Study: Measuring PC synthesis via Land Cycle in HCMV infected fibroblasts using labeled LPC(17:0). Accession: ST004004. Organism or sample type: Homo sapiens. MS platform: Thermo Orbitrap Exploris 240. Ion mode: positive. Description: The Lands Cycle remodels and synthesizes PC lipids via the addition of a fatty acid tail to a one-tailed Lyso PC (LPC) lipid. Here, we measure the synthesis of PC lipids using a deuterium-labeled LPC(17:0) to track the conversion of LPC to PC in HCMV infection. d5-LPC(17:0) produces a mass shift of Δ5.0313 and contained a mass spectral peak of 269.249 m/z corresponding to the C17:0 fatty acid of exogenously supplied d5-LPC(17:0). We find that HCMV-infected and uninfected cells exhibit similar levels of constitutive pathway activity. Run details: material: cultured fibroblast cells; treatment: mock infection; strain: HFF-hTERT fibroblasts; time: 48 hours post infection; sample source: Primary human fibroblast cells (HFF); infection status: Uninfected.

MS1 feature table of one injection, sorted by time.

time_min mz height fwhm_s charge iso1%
5.59 696.5539 7.4e4 9 - -
5.59 694.0327 6.6e4 6 - -
5.60 368.4251 2.9e5 7 1 39
5.60 355.2520 2.7e5 6 - -
5.60 709.5939 1.8e5 6 1 59
5.60 539.5507 1.6e5 6 - -
5.60 341.2689 1.1e5 6 - -
5.60 453.2245 1.1e5 7 - -
5.60 311.1796 1.0e5 4 - -
5.60 471.2139 9.3e4 8 - -
5.60 568.3633 8.0e4 21 - -
5.60 674.4830 7.6e4 8 - -
5.60 611.4923 5.2e4 4 - -
5.61 431.1692 1.6e5 8 - -
5.61 499.1565 1.3e5 5 - -
5.61 483.3467 1.2e5 14 - -
5.61 502.3524 1.1e5 23 - -
5.61 812.5891 9.6e4 4 - -
5.61 641.4037 9.4e4 4 - -
5.61 363.2869 9.0e4 6 - -
5.61 287.3043 8.7e4 6 - -
5.61 446.4203 8.4e4 9 - -
5.61 498.3999 8.2e4 23 - -
5.63 423.2139 2.3e5 9 - -
5.63 363.1820 1.3e5 8 - -
5.63 301.2113 1.1e5 4 - -
5.63 551.4344 9.3e4 5 - -
5.63 461.3638 7.1e4 6 - -
5.63 701.2536 6.3e4 9 - -
5.63 722.5552 6.0e4 6 - -
5.63 395.3882 5.8e4 4 - -
5.63 217.1071 5.8e4 7 - -
5.64 343.3207 4.1e5 5 1 29
5.64 578.4180 2.5e5 6 1 48
5.64 750.5279 1.5e5 4 - -
5.64 295.1946 1.3e5 6 - -
5.64 213.1849 1.0e5 4 - -
5.64 360.3472 9.8e4 3 - -
5.64 562.4098 9.7e4 6 - -
5.64 742.5012 7.3e4 18 - -
5.64 756.5166 6.2e4 4 - -
5.65 734.5329 2.7e5 8 - -
5.65 406.2975 2.3e5 4 - -
5.65 385.3120 1.8e5 5 - -
5.65 744.5174 1.5e5 16 - -
5.65 443.2681 1.2e5 5 1 36
5.65 313.2051 1.0e5 6 - -
5.65 450.3045 9.6e4 4 - -
5.65 648.4232 8.4e4 5 - -
5.65 826.7309 7.3e4 4 1 57
5.65 446.3455 7.1e4 4 - -
5.65 721.4904 5.6e4 3 - -
5.65 798.7188 5.5e4 4 - -
5.65 249.2578 5.3e4 4 - -
5.65 860.6670 5.3e4 4 - -
5.65 653.5026 5.2e4 3 - -
5.65 531.2719 5.1e4 23 - -
5.66 407.2938 7.5e5 5 1 20
5.66 402.3382 7.3e5 4 1 22
5.66 376.3422 6.4e5 4 1 22
5.66 460.4360 4.0e5 5 1 28
5.66 285.2792 3.3e5 4 1 14
5.66 486.4320 2.4e5 6 1 33
5.66 397.2716 1.5e5 5 - -
5.66 449.3406 1.2e5 4 - -
5.66 428.2795 9.3e4 7 - -
5.66 449.2851 8.8e4 5 - -
5.66 429.0887 8.6e4 9 - -
5.66 721.5207 8.6e4 21 - -
5.66 762.5273 7.3e4 3 - -
5.66 386.3435 7.1e4 5 - -
5.66 485.4363 6.5e4 5 - -
5.66 466.4255 6.0e4 7 - -
5.66 772.2735 5.9e4 6 - -
5.66 467.2621 5.8e4 11 - -
5.66 679.4740 5.7e4 3 - -
5.67 767.6355 5.6e5 5 1 46
5.67 739.6061 2.8e5 4 1 58
5.67 429.2755 2.6e5 6 1 31
5.67 267.2682 2.1e5 5 1 27
5.67 771.5747 2.0e5 4 1 36
5.67 451.3004 1.9e5 5 - -
5.67 688.4994 1.6e5 6 1 55
5.67 425.3040 1.4e5 4 - -
5.67 421.3094 8.4e4 6 - -
5.67 750.6096 6.0e4 4 - -
5.68 367.3360 8.9e4 7 - -
5.68 423.3084 5.3e4 6 - -
5.69 310.3105 5.5e5 6 1 20
5.69 441.3727 1.8e5 5 - -
5.69 677.5828 1.5e5 8 - -
5.69 416.3542 9.8e4 4 - -
5.69 444.3852 9.6e4 6 - -
5.69 419.3520 9.0e4 6 - -
5.69 719.6295 8.8e4 9 1 34
5.69 816.6406 6.9e4 6 1 50
5.69 334.3083 6.1e4 4 - -
5.69 441.3342 5.7e4 4 - -
5.73 722.5328 3.7e5 6 1 48
5.73 298.3105 2.2e5 9 1 27
5.73 702.2138 1.4e5 6 - -
5.73 703.2148 1.1e5 6 1 52
5.73 808.6509 9.1e4 5 - -
5.73 678.5865 6.2e4 9 - -
5.73 252.2685 5.8e4 11 - -
5.73 772.6149 5.4e4 6 - -
5.74 1147.6702 1.0e5 4 1 48
5.74 327.2270 9.4e4 6 - -
5.74 457.1851 6.6e4 6 - -
5.75 402.3216 3.7e5 4 1 26
5.75 1125.6883 1.2e5 4 1 90
5.75 389.1976 9.1e4 5 - -
5.75 622.4444 8.8e4 6 1 41
5.75 342.3367 7.7e4 5 - -
5.75 525.1722 7.3e4 4 - -
5.75 321.2102 7.2e4 4 - -
5.75 407.2771 7.0e4 3 - -
5.75 385.2950 5.6e4 4 - -
5.75 249.1850 5.1e4 9 - -
5.76 494.3607 1.5e5 5 - -
5.76 486.4155 9.5e4 6 - -
5.76 737.5520 8.8e4 13 - -
5.76 728.5888 7.0e4 3 - -
5.76 353.3027 6.3e4 5 - -
5.76 856.5689 5.7e4 12 - -
5.77 441.3548 1.9e5 5 1 38
5.77 604.4337 1.0e5 6 - -
5.77 764.5440 6.3e4 11 - -
5.77 866.6926 6.3e4 4 - -
5.78 423.3234 5.7e5 5 1 27
5.78 616.4630 2.1e5 6 1 42
5.78 502.4616 1.1e5 4 - -
5.78 419.3730 7.7e4 4 - -
5.78 268.2636 6.0e4 8 - -
5.78 439.3569 5.4e4 5 - -
5.79 394.3465 1.2e5 8 1 38
5.79 331.3206 8.3e4 4 - -
5.79 813.5999 6.4e4 4 - -
5.79 558.4211 5.7e4 18 - -
5.80 684.5622 5.1e4 4 - -
5.81 336.3262 1.5e5 8 1 23
5.81 706.5018 9.6e4 4 1 43
5.81 677.4598 9.2e4 7 - -
5.81 820.6055 7.7e4 11 1 39
5.82 762.5643 4.5e5 7 1 53
5.82 674.5048 2.4e5 6 1 32
5.82 648.4600 2.3e5 7 1 35
5.82 480.4411 1.8e5 8 - -
5.82 770.5322 1.6e5 10 - -
5.82 240.2686 1.2e5 9 - -
5.82 288.9219 1.1e5 25 - -
5.82 1151.7027 7.9e4 4 1 59
5.82 596.5252 7.8e4 8 - -
5.82 691.5386 7.4e4 4 - -
5.82 551.3916 6.5e4 8 - -
5.82 599.5722 6.4e4 8 1 40
5.82 536.4062 5.5e4 5 - -
5.84 941.7611 4.3e5 5 1 61
5.84 758.5691 5.8e4 22 - -
5.84 1173.6854 5.2e4 4 1 58
5.85 471.3842 1.5e5 5 2 46
5.86 325.3102 9.6e4 5 - -
5.86 383.3158 6.3e4 5 - -
5.86 618.5068 5.9e4 8 - -
5.86 329.2429 5.5e4 5 - -
5.86 606.9556 5.1e4 3 - -
5.87 736.5489 1.9e5 14 - -
5.87 758.5328 1.6e5 14 1 42
5.87 383.3309 1.4e5 11 1 22
5.87 630.4494 1.3e5 6 1 39
5.87 650.4394 1.0e5 10 1 46
5.87 564.4599 6.1e4 6 - -
5.87 540.5349 5.9e4 4 - -
5.87 768.5161 5.5e4 16 - -
5.88 722.5330 6.1e5 7 1 46
5.88 1000.8062 1.4e5 5 1 32
5.88 732.5486 9.3e4 7 1 53
5.88 1139.7052 8.9e4 3 1 69
5.88 524.4672 6.5e4 11 - -
5.88 481.4445 6.0e4 6 - -
5.89 500.4053 1.7e5 6 2 47
5.90 1372.7946 1.1e5 5 1 95
5.90 741.4678 7.1e4 4 - -
5.90 1394.7766 6.7e4 4 1 42
5.91 999.8033 2.9e5 6 - -
5.91 636.4596 7.6e4 8 1 48
5.91 223.0636 6.6e4 33 - -
5.91 326.3417 6.2e4 4 - -
5.92 435.3217 7.8e5 3 1 23
5.92 746.5332 4.0e5 21 1 48
5.92 674.4757 3.8e5 9 - -
5.92 261.1485 3.0e5 4 1 19
5.92 772.5485 2.7e5 37 - -
5.92 490.3890 2.5e5 4 1 47
5.92 788.5799 2.0e5 9 1 42
5.92 784.5481 1.2e5 18 1 65
5.92 562.9290 1.1e5 4 - -
5.92 422.3265 1.0e5 4 - -
5.92 840.5733 9.1e4 15 - -
5.92 474.3790 7.5e4 15 - -
